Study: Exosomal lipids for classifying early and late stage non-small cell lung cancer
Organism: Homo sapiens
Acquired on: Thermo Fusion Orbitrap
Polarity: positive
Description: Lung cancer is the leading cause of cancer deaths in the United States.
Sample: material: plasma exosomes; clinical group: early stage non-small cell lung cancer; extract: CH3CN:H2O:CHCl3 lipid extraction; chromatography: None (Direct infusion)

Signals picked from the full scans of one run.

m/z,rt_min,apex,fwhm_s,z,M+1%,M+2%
542.433,9.02,5.2e4,59,-,-,-
527.369,9.11,6.9e4,59,-,-,-
204.084,9.11,5.8e4,54,-,-,-
674.672,9.11,4.2e4,38,-,-,-
669.180,9.29,9.5e4,102,-,-,-
492.884,9.29,8.4e4,81,-,-,-
243.942,9.29,8.4e4,48,-,-,-
397.230,9.29,8.2e4,183,-,-,-
770.851,9.29,7.7e4,113,-,-,-
270.978,9.29,7.4e4,81,-,-,-
737.167,9.29,6.0e4,59,-,-,-
158.154,9.29,5.7e4,43,-,-,-
379.916,9.38,6.2e4,43,-,-,-
242.925,9.38,5.7e4,81,-,-,-
412.306,9.38,5.3e4,48,-,-,-
560.872,9.38,5.0e4,65,-,-,-
199.169,9.56,6.6e4,54,-,-,-
316.212,9.65,7.6e6,38,-,-,-
417.218,9.74,1.2e5,48,-,-,-
719.854,9.83,7.4e4,102,-,-,-
838.838,9.83,6.4e4,113,-,-,-
425.775,9.92,7.4e4,86,-,-,-
301.202,9.92,6.2e4,108,-,-,-
547.403,9.92,5.5e4,54,-,-,-
601.397,10.01,2.3e5,65,-,-,-
308.134,10.01,8.4e4,151,-,-,-
538.162,10.01,6.7e4,22,-,-,-
907.713,10.01,5.7e4,97,-,-,-
330.300,10.01,5.7e4,32,-,-,-
467.348,10.01,5.6e4,48,-,-,-
569.460,10.10,2.3e5,22,-,-,-
337.235,10.10,8.2e4,221,-,-,-
592.360,10.19,7.8e4,54,-,-,-
